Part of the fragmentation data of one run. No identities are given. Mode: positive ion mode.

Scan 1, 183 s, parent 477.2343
[114.107,3]
[151.040,100]
[152.042,9]
[222.111,6]
[280.156,5]
[281.164,3]
[299.094,13]
[300.099,3]
[311.091,4]
[329.101,10]
[330.105,3]
[347.118,3]
[412.187,5]
[477.233,51]

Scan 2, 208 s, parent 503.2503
[131.125,5]
[145.028,16]
[175.039,3]
[177.054,100]
[178.058,16]
[179.068,4]
[373.126,5]
[503.250,39]

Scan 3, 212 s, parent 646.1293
[303.049,35]
[304.052,8]
[324.025,9]
[325.034,11]
[377.016,16]
[395.027,31]
[465.097,9]
[484.077,8]
[487.085,100]
[488.091,14]
[503.047,19]
[521.060,33]
[522.065,10]
[539.068,7]

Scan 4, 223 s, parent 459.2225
[114.106,5]
[151.040,11]
[268.073,6]
[279.069,12]
[283.099,32]
[284.098,9]
[299.087,16]
[300.094,6]
[311.092,100]
[312.096,29]
[315.085,10]
[329.102,33]
[330.104,8]
[459.220,49]

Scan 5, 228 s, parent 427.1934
[265.143,10]
[425.176,18]
[427.191,100]

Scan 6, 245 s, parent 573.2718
[253.132,3]
[265.135,11]
[266.140,4]
[309.123,54]
[310.130,46]
[311.138,100]
[312.141,23]
[313.146,4]
[432.192,7]
[433.196,5]
[450.202,66]
[451.206,25]
[452.214,8]
[573.278,7]

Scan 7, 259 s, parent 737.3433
[434.207,36]
[457.198,11]
[473.190,18]
[475.207,42]
[476.211,17]
[560.238,29]
[561.243,15]
[578.250,49]
[579.254,22]
[596.260,100]
[597.262,44]
[598.268,16]
[719.328,15]
[737.339,10]

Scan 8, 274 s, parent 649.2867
[140.070,38]
[148.077,38]
[287.139,100]
[327.132,43]
[341.149,40]
[432.189,43]
[433.193,25]
[458.172,27]
[459.177,20]
[482.227,87]
[483.231,28]
[508.208,33]
[573.271,21]
[599.249,34]

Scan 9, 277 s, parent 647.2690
[138.090,5]
[166.085,7]
[190.045,6]
[243.112,16]
[285.123,100]
[286.129,22]
[299.138,5]
[301.117,9]
[303.134,63]
[304.135,11]
[325.117,5]
[327.132,5]
[337.105,7]
[482.223,4]

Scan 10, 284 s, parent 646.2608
[146.061,4]
[166.085,11]
[190.050,7]
[243.113,25]
[284.118,4]
[285.123,100]
[286.127,17]
[299.141,14]
[301.117,5]
[303.133,45]
[304.135,10]
[325.118,5]
[430.176,4]
[583.257,5]

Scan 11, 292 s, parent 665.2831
[208.097,8]
[290.124,3]
[291.136,34]
[292.139,6]
[317.109,4]
[480.207,7]
[498.224,100]
[499.227,34]
[500.228,4]
[524.210,5]
[525.204,4]
[542.216,5]
[622.030,45]
[623.028,5]

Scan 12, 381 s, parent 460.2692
[119.086,50]
[135.080,34]
[137.059,68]
[161.059,32]
[199.073,12]
[231.079,24]
[248.083,14]
[259.074,27]
[260.083,26]
[263.106,34]
[276.074,13]
[291.101,100]
[292.107,34]
[323.128,20]

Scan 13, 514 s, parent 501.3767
[203.047,5]
[501.376,100]

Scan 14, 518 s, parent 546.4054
[545.280,4]
[545.402,100]
[546.404,33]

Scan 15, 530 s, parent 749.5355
[148.998,10]
[149.132,3]
[307.230,4]
[335.260,5]
[575.498,3]
[623.491,5]
[747.503,3]
[749.538,100]

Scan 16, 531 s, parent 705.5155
[575.506,4]
[576.435,1]
[576.506,15]
[577.512,7]
[705.512,100]

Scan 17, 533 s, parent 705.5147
[575.505,3]
[576.506,20]
[577.512,6]
[705.512,100]

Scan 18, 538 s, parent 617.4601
[269.937,1]
[331.958,1]
[333.955,1]
[351.959,2]
[393.972,4]
[413.977,4]
[415.974,2]
[455.984,4]
[475.996,4]
[477.990,10]
[539.247,2]
[540.006,23]
[558.017,10]
[617.461,100]

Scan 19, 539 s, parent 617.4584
[289.937,1]
[331.954,2]
[351.962,2]
[353.954,2]
[393.970,5]
[413.974,3]
[415.971,3]
[455.988,4]
[457.982,2]
[475.994,5]
[477.990,10]
[540.006,25]
[558.016,9]
[617.460,100]

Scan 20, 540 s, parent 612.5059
[89.059,56]
[169.195,42]
[177.112,38]
[257.245,100]
[609.295,55]

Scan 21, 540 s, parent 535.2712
[223.062,1]
[355.064,2]
[433.207,2]
[435.256,4]
[436.259,2]
[447.217,3]
[507.277,7]
[508.272,2]
[532.359,13]
[532.857,8]
[533.362,4]
[535.271,100]

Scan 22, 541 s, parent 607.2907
[447.220,2]
[460.226,2]
[461.235,1]
[533.254,12]
[534.261,3]
[535.267,10]
[536.274,2]
[537.268,1]
[578.251,1]
[607.292,100]

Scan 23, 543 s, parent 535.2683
[298.136,4]
[435.251,7]
[447.227,7]
[507.275,12]
[508.276,5]
[532.358,66]
[532.860,53]
[533.366,22]
[535.268,100]

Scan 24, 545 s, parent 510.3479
[89.062,8]
[289.162,6]
[377.217,9]
[508.582,19]
[510.345,100]

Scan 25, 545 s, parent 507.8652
[117.091,100]
[289.160,93]
[333.183,98]

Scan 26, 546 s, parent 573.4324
[83.088,7]
[109.102,9]
[121.101,6]
[135.115,5]
[147.120,8]
[573.433,100]

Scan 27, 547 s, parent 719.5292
[135.114,1]
[148.995,2]
[263.236,1]
[575.504,9]
[576.509,4]
[577.454,1]
[577.510,1]
[595.472,3]
[596.479,1]
[597.477,3]
[719.527,100]

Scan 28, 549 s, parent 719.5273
[135.116,1]
[148.998,4]
[183.053,1]
[239.234,2]
[263.233,1]
[306.276,1]
[575.503,13]
[576.508,5]
[577.509,3]
[595.470,3]
[596.480,1]
[597.480,3]
[598.492,2]
[719.529,100]

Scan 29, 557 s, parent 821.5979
[821.596,100]

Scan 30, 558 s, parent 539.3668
[282.276,9]
[536.616,12]
[537.615,7]
[539.364,100]

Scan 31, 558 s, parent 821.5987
[575.519,2]
[633.571,1]
[760.491,1]
[821.598,100]

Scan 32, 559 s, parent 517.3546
[289.164,4]
[333.185,5]
[377.213,4]
[477.265,3]
[515.352,4]
[517.352,100]

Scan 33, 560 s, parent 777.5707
[146.980,1]
[184.072,10]
[185.079,1]
[575.501,1]
[597.489,1]
[721.476,1]
[777.570,100]

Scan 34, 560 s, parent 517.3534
[333.189,6]
[377.214,5]
[401.224,5]
[477.273,4]
[479.271,10]
[517.353,100]

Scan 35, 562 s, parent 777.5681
[146.979,1]
[184.073,14]
[195.004,1]
[575.500,1]
[597.486,1]
[721.479,1]
[777.571,100]

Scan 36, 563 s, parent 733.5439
[184.073,1]
[575.499,1]
[597.486,1]
[729.983,1]
[730.477,1]
[733.544,100]

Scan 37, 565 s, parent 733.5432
[184.073,1]
[733.543,100]

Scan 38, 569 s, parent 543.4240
[177.115,1]
[333.180,1]
[377.214,2]
[543.423,100]

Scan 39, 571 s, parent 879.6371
[184.074,1]
[268.006,1]
[283.998,1]
[286.994,2]
[305.983,6]
[306.981,1]
[577.518,2]
[877.476,2]
[879.638,100]

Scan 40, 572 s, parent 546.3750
[289.160,4]
[543.430,7]
[544.427,3]
[546.372,100]

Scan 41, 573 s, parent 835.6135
[85.100,1]
[109.101,1]
[121.100,1]
[135.119,1]
[239.237,3]
[261.219,1]
[313.275,2]
[573.488,39]
[574.492,17]
[575.500,13]
[576.507,5]
[577.516,8]
[578.522,3]
[835.612,100]

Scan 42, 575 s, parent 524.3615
[270.315,2]
[377.209,1]
[522.598,100]
[524.361,32]

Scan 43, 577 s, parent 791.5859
[184.073,6]
[185.075,1]
[602.520,1]
[791.586,100]

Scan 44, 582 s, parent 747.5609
[148.998,2]
[184.075,2]
[599.506,1]
[601.518,2]
[602.526,2]
[603.529,5]
[604.526,1]
[621.489,1]
[622.496,1]
[623.503,1]
[709.377,1]
[744.477,1]
[745.471,1]
[747.560,100]

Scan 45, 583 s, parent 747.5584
[148.998,3]
[184.075,3]
[263.238,1]
[265.253,1]
[601.519,3]
[602.525,3]
[603.528,7]
[604.529,1]
[621.488,2]
[622.489,1]
[623.494,1]
[744.476,1]
[745.479,1]
[747.561,100]

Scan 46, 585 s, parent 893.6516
[257.249,1]
[573.487,1]
[574.491,1]
[575.504,1]
[597.487,1]
[723.501,1]
[724.505,1]
[893.653,100]

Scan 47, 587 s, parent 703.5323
[95.084,2]
[108.085,1]
[109.102,2]
[183.042,3]
[239.239,3]
[263.237,3]
[313.272,4]
[314.276,1]
[384.329,2]
[401.352,1]
[575.503,44]
[576.507,17]
[577.509,4]
[703.533,100]

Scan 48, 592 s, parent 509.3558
[289.148,2]
[505.336,3]
[509.353,100]

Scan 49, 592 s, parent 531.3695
[531.370,100]

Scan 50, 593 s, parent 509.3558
[289.160,4]
[509.356,100]

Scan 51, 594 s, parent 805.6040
[146.982,3]
[184.072,2]
[335.259,1]
[599.502,1]
[621.491,2]
[622.485,1]
[745.479,2]
[746.479,1]
[805.600,100]

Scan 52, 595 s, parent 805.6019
[146.982,2]
[169.194,1]
[184.073,2]
[500.318,1]
[599.500,1]
[619.465,1]
[621.489,2]
[622.489,1]
[745.477,2]
[746.484,2]
[747.490,1]
[802.526,1]
[805.602,100]

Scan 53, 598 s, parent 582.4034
[119.086,4]
[143.084,4]
[145.105,4]
[147.117,4]
[157.099,6]
[165.093,5]
[171.114,4]
[221.152,5]
[335.261,5]
[491.351,4]
[504.360,4]
[579.349,6]
[579.531,5]
[582.404,100]

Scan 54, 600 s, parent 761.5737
[184.073,50]
[185.077,4]
[186.080,1]
[575.503,4]
[576.511,1]
[577.516,1]
[623.494,1]
[757.520,1]
[758.019,8]
[758.522,6]
[759.027,2]
[759.530,1]
[759.574,2]
[761.577,100]

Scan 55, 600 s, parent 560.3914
[133.085,2]
[282.281,2]
[289.165,2]
[333.188,4]
[520.592,1]
[560.390,100]

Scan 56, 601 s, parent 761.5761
[124.999,1]
[164.008,1]
[184.073,69]
[185.075,4]
[186.074,1]
[575.503,6]
[576.510,2]
[721.485,1]
[757.513,1]
[758.022,5]
[758.516,4]
[758.568,6]
[759.571,4]
[761.575,100]

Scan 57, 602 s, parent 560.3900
[289.166,2]
[333.189,4]
[560.391,100]

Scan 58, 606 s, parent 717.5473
[148.998,3]
[263.236,2]
[282.277,7]
[536.503,29]
[537.509,9]
[554.515,7]
[555.517,3]
[573.485,3]
[575.504,30]
[576.507,12]
[577.509,3]
[593.464,3]
[595.476,2]
[717.549,100]

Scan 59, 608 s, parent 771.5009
[175.135,2]
[184.074,23]
[185.075,2]
[195.003,5]
[337.270,2]
[491.261,5]
[493.277,8]
[494.273,2]
[519.296,5]
[520.298,2]
[521.309,2]
[628.526,2]
[769.479,4]
[771.502,100]

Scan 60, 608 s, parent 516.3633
[89.058,5]
[505.334,4]
[514.543,3]
[516.363,100]

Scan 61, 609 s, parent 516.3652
[133.094,4]
[514.539,3]
[516.361,100]

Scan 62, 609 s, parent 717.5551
[148.996,6]
[264.268,9]
[272.257,10]
[282.278,20]
[518.497,7]
[536.504,100]
[537.507,34]
[538.514,8]
[554.514,30]
[555.515,12]
[575.502,48]
[576.510,15]
[597.489,5]
[717.548,74]

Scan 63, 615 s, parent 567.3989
[131.087,3]
[177.132,3]
[282.282,11]
[299.303,5]
[309.327,3]
[310.312,12]
[327.332,4]
[567.398,100]

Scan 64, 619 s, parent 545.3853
[133.083,5]
[494.001,4]
[545.386,100]

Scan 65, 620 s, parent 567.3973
[141.164,3]
[280.262,3]
[282.284,14]
[310.317,8]
[327.333,3]
[552.510,3]
[565.323,3]
[567.397,100]

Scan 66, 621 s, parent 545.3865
[177.111,3]
[545.386,100]

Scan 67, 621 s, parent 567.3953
[203.049,4]
[262.253,26]
[263.258,4]
[272.257,6]
[280.263,26]
[282.281,14]
[298.274,13]
[299.307,5]
[310.310,18]
[534.485,13]
[552.499,29]
[553.506,8]
[564.616,5]
[567.398,100]

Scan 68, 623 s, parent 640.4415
[517.389,7]
[640.445,100]

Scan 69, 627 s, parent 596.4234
[133.084,6]
[228.172,4]
[289.163,4]
[310.318,4]
[596.418,100]

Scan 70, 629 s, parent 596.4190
[310.311,7]
[596.419,100]

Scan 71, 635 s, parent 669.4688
[85.103,6]
[573.485,14]
[574.495,5]
[575.492,8]
[608.438,4]
[667.403,36]
[669.463,100]

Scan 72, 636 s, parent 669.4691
[133.087,3]
[311.298,4]
[573.488,6]
[575.504,5]
[667.403,23]
[669.467,100]

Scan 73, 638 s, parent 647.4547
[141.164,4]
[337.103,3]
[644.435,5]
[644.754,4]
[647.453,100]

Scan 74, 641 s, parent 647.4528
[337.106,9]
[644.097,6]
[644.430,8]
[644.761,4]
[647.454,100]

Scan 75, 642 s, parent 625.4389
[331.954,1]
[393.970,2]
[413.982,1]
[415.971,2]
[455.988,2]
[475.993,3]
[477.989,5]
[540.006,11]
[541.008,2]
[558.017,4]
[622.029,100]
[623.032,24]
[625.441,4]

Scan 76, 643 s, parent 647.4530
[337.106,8]
[644.094,6]
[644.416,7]
[645.432,5]
[647.454,100]

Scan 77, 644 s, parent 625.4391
[331.954,1]
[393.972,3]
[413.977,2]
[415.973,2]
[455.986,2]
[475.993,3]
[477.989,4]
[540.006,12]
[541.007,2]
[558.017,4]
[622.029,100]
[623.032,26]
[623.375,1]
[625.440,5]

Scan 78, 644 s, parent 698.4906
[95.086,4]
[183.042,11]
[239.238,7]
[263.236,8]
[313.273,9]
[337.272,5]
[573.488,9]
[574.492,4]
[575.504,100]
[576.508,28]
[577.511,5]
[599.503,8]
[600.505,4]
[698.484,37]

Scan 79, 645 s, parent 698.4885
[95.085,4]
[155.010,4]
[183.041,9]
[239.236,5]
[263.235,6]
[313.275,11]
[337.274,7]
[573.489,16]
[574.496,6]
[575.503,100]
[576.509,34]
[577.512,4]
[599.503,10]
[698.485,53]

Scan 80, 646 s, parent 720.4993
[95.085,12]
[148.997,84]
[183.042,11]
[263.234,12]
[443.251,10]
[575.501,98]
[576.504,38]
[577.513,38]
[578.516,13]
[595.469,12]
[597.486,100]
[598.489,30]
[599.502,29]
[720.502,89]

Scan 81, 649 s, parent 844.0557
[200.121,3]
[359.204,3]
[417.247,3]
[475.290,4]
[533.323,4]
[591.374,5]
[601.521,3]
[649.412,5]
[707.454,5]
[765.497,3]
[821.061,3]
[823.538,2]
[842.091,2]
[844.057,100]

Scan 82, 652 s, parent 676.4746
[141.163,3]
[575.499,9]
[576.525,3]
[577.512,5]
[676.478,100]

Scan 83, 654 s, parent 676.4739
[313.281,5]
[365.135,6]
[575.501,13]
[576.509,4]
[578.517,4]
[676.475,100]

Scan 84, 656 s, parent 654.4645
[337.104,12]
[654.460,100]

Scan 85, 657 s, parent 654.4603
[141.162,3]
[337.107,11]
[654.459,100]

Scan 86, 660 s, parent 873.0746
[87.044,2]
[99.082,2]
[157.124,4]
[417.245,5]
[475.290,3]
[533.328,5]
[591.371,2]
[649.401,2]
[707.440,5]
[823.538,2]
[849.567,2]
[870.596,2]
[871.102,3]
[873.076,100]

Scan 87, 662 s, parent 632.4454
[631.545,5]
[632.449,100]

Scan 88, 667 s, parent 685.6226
[384.327,32]
[385.329,9]
[386.341,50]
[387.345,17]
[401.349,13]
[402.357,5]
[403.370,12]
[513.255,9]
[569.322,7]
[667.615,9]
[668.614,8]
[682.781,5]
[683.482,100]
[683.981,65]

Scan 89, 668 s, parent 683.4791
[384.326,15]
[385.331,4]
[386.340,19]
[387.336,9]
[403.373,4]
[457.203,5]
[513.256,6]
[514.261,4]
[569.320,11]
[667.605,5]
[680.633,4]
[683.483,100]

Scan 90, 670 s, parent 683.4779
[386.344,5]
[569.324,3]
[683.482,100]

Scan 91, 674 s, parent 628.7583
[389.256,6]
[447.295,8]
[505.333,7]
[614.529,5]
[625.303,6]
[628.759,100]

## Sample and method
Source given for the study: food metagenome
Acquired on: maXis
Preparation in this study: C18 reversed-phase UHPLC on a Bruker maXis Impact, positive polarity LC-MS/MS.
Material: baby arugula
Method: maXis Impact C18 RP-UHPLC positive mode
Setting: food
Title: GFOP CMI workshop test data
Keywords: CMI workshop
